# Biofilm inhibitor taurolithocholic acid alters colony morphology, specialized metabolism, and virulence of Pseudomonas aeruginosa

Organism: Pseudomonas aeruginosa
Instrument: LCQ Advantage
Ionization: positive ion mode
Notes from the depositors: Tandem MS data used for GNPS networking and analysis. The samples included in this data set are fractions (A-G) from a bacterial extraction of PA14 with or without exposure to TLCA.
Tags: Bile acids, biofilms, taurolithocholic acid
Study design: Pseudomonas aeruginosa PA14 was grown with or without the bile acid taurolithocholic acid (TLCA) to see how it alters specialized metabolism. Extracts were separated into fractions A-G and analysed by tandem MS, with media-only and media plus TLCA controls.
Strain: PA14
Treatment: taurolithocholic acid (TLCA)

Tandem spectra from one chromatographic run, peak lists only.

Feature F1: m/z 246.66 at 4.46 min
peakList = [
    (181.85, 100),
    (180.93, 90),
    (228.78, 32),
    (183.15, 19),
    (246.70, 11),
    (227.72, 10),
    (207.62, 7),
    (229.82, 7),
    (104.92, 7),
    (118.61, 6),
    (170.89, 5),
    (232.62, 5),
    (217.49, 4),
    (202.37, 4),
    (144.04, 4),
    (164.92, 3),
    (214.16, 3),
    (86.68, 2),
    (190.95, 2),
    (231.28, 2),
    (183.96, 1)
]

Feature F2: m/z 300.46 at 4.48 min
peakList = [
    (250.89, 100),
    (300.13, 88),
    (269.56, 67),
    (285.51, 66),
    (282.85, 57),
    (282.21, 39),
    (272.22, 38),
    (253.78, 35),
    (254.79, 30),
    (130.63, 25),
    (192.82, 25),
    (281.35, 24),
    (249.95, 21),
    (102.60, 17),
    (264.16, 13),
    (226.68, 11),
    (300.78, 4)
]

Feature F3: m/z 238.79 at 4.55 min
peakList = [
    (162.76, 100),
    (220.89, 27),
    (231.52, 13),
    (206.64, 10),
    (182.76, 6),
    (210.31, 5),
    (224.36, 5),
    (238.69, 5),
    (228.52, 4),
    (116.16, 2)
]

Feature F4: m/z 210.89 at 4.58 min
peakList = [
    (210.90, 100),
    (148.87, 28),
    (192.84, 7),
    (178.45, 7),
    (124.45, 5),
    (122.72, 5),
    (175.02, 3),
    (193.82, 3),
    (208.77, 2),
    (58.91, 2),
    (168.61, 2),
    (196.13, 2),
    (198.41, 1)
]

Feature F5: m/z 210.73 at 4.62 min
peakList = [
    (210.99, 100),
    (148.80, 46),
    (108.87, 11),
    (164.88, 8),
    (192.67, 7),
    (107.91, 7),
    (96.79, 7),
    (122.92, 6),
    (182.77, 6),
    (168.74, 4),
    (196.38, 4),
    (175.00, 2),
    (132.45, 2),
    (98.07, 2),
    (176.79, 2),
    (167.26, 2),
    (193.51, 2)
]

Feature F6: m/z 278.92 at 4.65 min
peakList = [
    (204.39, 100),
    (166.75, 94),
    (278.84, 34),
    (148.83, 33),
    (264.66, 27),
    (180.27, 17),
    (247.33, 14),
    (260.85, 12),
    (166.07, 9),
    (232.52, 7),
    (206.76, 6),
    (261.62, 3)
]

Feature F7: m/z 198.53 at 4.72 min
peakList = [
    (198.82, 100),
    (180.80, 88),
    (166.64, 75),
    (183.17, 25),
    (110.84, 25),
    (70.16, 23),
    (162.96, 20),
    (123.75, 17),
    (108.79, 14),
    (142.85, 13),
    (85.91, 12),
    (165.54, 12),
    (124.78, 10),
    (136.66, 8),
    (130.97, 6),
    (152.66, 5),
    (172.60, 5),
    (120.78, 5),
    (96.83, 4),
    (168.64, 4)
]

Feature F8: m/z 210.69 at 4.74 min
peakList = [
    (211.00, 100),
    (192.57, 21),
    (148.75, 12),
    (164.43, 8),
    (112.67, 7),
    (190.95, 3),
    (166.83, 3),
    (174.50, 3),
    (97.24, 3),
    (196.65, 2),
    (108.66, 2),
    (69.78, 2),
    (80.79, 2),
    (178.94, 1),
    (177.59, 1)
]

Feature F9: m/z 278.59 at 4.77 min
peakList = [
    (204.49, 100),
    (263.62, 25),
    (148.94, 20),
    (166.10, 17),
    (278.97, 12),
    (260.33, 12),
    (259.09, 7),
    (190.62, 5)
]

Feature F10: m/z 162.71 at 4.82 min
peakList = [
    (162.81, 100),
    (116.50, 44),
    (130.76, 32),
    (148.47, 31),
    (106.34, 27),
    (120.31, 25),
    (118.79, 21),
    (80.71, 20),
    (100.64, 20),
    (144.66, 13),
    (104.56, 12),
    (143.62, 11),
    (145.79, 9),
    (135.36, 7),
    (160.39, 7),
    (88.43, 6),
    (135.96, 3)
]

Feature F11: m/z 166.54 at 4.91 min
peakList = [
    (148.70, 100),
    (104.56, 90),
    (134.53, 78),
    (119.88, 75),
    (152.54, 40),
    (151.62, 37),
    (122.57, 30),
    (137.86, 23),
    (133.48, 22),
    (136.81, 19),
    (120.66, 19),
    (150.84, 18),
    (149.70, 7)
]

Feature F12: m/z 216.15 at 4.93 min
peakList = [
    (198.44, 100),
    (172.60, 41),
    (183.80, 35),
    (187.35, 23),
    (188.46, 19),
    (216.03, 16),
    (159.84, 10),
    (177.58, 9),
    (129.78, 8),
    (178.67, 7)
]

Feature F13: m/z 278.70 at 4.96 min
peakList = [
    (204.54, 100),
    (148.97, 38),
    (137.00, 18),
    (115.94, 14),
    (250.43, 11),
    (229.82, 10),
    (218.88, 9),
    (278.44, 8),
    (231.81, 8),
    (267.94, 7),
    (166.66, 5),
    (276.87, 3)
]

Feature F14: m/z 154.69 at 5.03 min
peakList = [
    (136.71, 100),
    (126.61, 89),
    (154.87, 85),
    (98.70, 84),
    (140.63, 40),
    (112.60, 34),
    (139.81, 29),
    (135.69, 22),
    (109.96, 20),
    (94.63, 15),
    (108.35, 14),
    (47.33, 8)
]

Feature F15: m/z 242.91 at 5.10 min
peakList = [
    (242.91, 100),
    (196.83, 79),
    (224.73, 51),
    (98.57, 40),
    (206.92, 23),
    (200.45, 21),
    (155.70, 19),
    (126.55, 15),
    (225.85, 12),
    (135.14, 10),
    (215.72, 9),
    (210.66, 8),
    (168.66, 7),
    (231.39, 6)
]

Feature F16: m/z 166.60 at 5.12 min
peakList = [
    (152.49, 100),
    (148.73, 64),
    (119.88, 35),
    (166.70, 33),
    (134.69, 31),
    (151.74, 28),
    (104.78, 25),
    (80.79, 21),
    (122.60, 11),
    (96.73, 6),
    (138.08, 6),
    (133.75, 4),
    (149.75, 3),
    (156.34, 3)
]

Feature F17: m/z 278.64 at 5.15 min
peakList = [
    (204.54, 100),
    (148.85, 47),
    (260.85, 27),
    (255.74, 25),
    (246.33, 23),
    (232.61, 21),
    (207.56, 19),
    (216.58, 15),
    (166.30, 12),
    (219.17, 10),
    (165.67, 7),
    (222.17, 4),
    (209.03, 4)
]

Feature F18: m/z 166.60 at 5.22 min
peakList = [
    (148.61, 100),
    (134.57, 99),
    (152.43, 91),
    (119.64, 63),
    (133.55, 25),
    (104.91, 23),
    (166.66, 22),
    (96.54, 21),
    (120.34, 20),
    (144.43, 20),
    (147.92, 18),
    (83.95, 15),
    (138.41, 12),
    (106.51, 9),
    (158.85, 4)
]

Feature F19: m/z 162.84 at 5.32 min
peakList = [
    (162.82, 100),
    (118.60, 40),
    (148.44, 32),
    (106.42, 29),
    (131.58, 21),
    (130.66, 19),
    (144.39, 16),
    (137.76, 9),
    (119.64, 7),
    (149.69, 7),
    (116.81, 5),
    (117.45, 5),
    (100.51, 5),
    (104.71, 4),
    (133.45, 2)
]

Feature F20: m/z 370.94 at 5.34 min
peakList = [
    (354.63, 100),
    (370.84, 20),
    (356.40, 10),
    (284.65, 7),
    (352.81, 5),
    (110.77, 4),
    (359.61, 4),
    (343.21, 3),
    (257.90, 3),
    (128.36, 3),
    (258.57, 2)
]

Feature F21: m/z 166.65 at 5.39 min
peakList = [
    (148.78, 100),
    (134.76, 65),
    (132.50, 43),
    (166.87, 36),
    (119.86, 32),
    (152.49, 31),
    (122.58, 20),
    (148.13, 20),
    (110.77, 18),
    (104.89, 17),
    (124.57, 15),
    (123.61, 11),
    (133.67, 8),
    (151.43, 5)
]

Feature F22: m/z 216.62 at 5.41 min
peakList = [
    (198.46, 100),
    (216.93, 45),
    (180.79, 45),
    (142.50, 21),
    (112.77, 20),
    (110.90, 12),
    (154.82, 12),
    (184.74, 11),
    (187.62, 10),
    (190.52, 10),
    (83.68, 9),
    (168.05, 7),
    (186.28, 7)
]

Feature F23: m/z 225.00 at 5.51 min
peakList = [
    (224.77, 100),
    (210.10, 85),
    (206.75, 48),
    (162.69, 25),
    (168.93, 22),
    (178.73, 20),
    (180.61, 17),
    (140.71, 17),
    (146.47, 13),
    (164.76, 11),
    (197.71, 9),
    (192.79, 5)
]

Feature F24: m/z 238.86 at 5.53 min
peakList = [
    (162.70, 100),
    (220.70, 39),
    (173.31, 29),
    (192.07, 18),
    (122.80, 16),
    (159.33, 10),
    (221.42, 8),
    (96.70, 6),
    (132.10, 5),
    (224.36, 5),
    (149.05, 4),
    (190.80, 3)
]

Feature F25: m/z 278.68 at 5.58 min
peakList = [
    (204.53, 100),
    (148.68, 27),
    (166.76, 27),
    (222.77, 15),
    (260.89, 11),
    (263.33, 6),
    (205.53, 5),
    (271.26, 4),
    (170.86, 4),
    (155.22, 2),
    (250.04, 2)
]

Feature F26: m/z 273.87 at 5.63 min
peakList = [
    (272.06, 100),
    (196.53, 39),
    (227.32, 32),
    (259.60, 16),
    (274.12, 13),
    (245.71, 8)
]

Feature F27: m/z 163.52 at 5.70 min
peakList = [
    (106.62, 100),
    (130.42, 64),
    (148.27, 52),
    (149.52, 45),
    (118.45, 41),
    (105.99, 29),
    (88.60, 25),
    (134.59, 18),
    (145.61, 18),
    (131.76, 15),
    (124.22, 12),
    (119.73, 9),
    (127.49, 9),
    (144.83, 7),
    (132.62, 6),
    (133.52, 4)
]

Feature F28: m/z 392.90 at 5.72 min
peakList = [
    (279.61, 100),
    (148.91, 95),
    (149.84, 65),
    (278.63, 51),
    (166.70, 34),
    (261.35, 32),
    (260.68, 25),
    (167.51, 24),
    (392.68, 6),
    (245.57, 6),
    (328.94, 6),
    (360.87, 6),
    (148.11, 6),
    (181.76, 5),
    (113.31, 5),
    (259.04, 4),
    (151.14, 3),
    (376.29, 3),
    (280.32, 3),
    (300.72, 3),
    (346.65, 3),
    (157.06, 2),
    (373.42, 1),
    (168.62, 1),
    (313.20, 1)
]

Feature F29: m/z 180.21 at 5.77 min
peakList = [
    (162.83, 100),
    (122.99, 22),
    (179.90, 19),
    (161.67, 19),
    (112.57, 19),
    (148.90, 12),
    (147.08, 11),
    (133.52, 11),
    (104.73, 9),
    (165.43, 7),
    (105.97, 6),
    (151.53, 6),
    (149.52, 5),
    (106.67, 5),
    (147.82, 3)
]

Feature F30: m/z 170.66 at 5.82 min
peakList = [
    (152.71, 100),
    (170.88, 32),
    (151.54, 24),
    (138.66, 13),
    (124.71, 11),
    (84.61, 10),
    (170.26, 9),
    (72.04, 6),
    (136.97, 4),
    (159.20, 4)
]
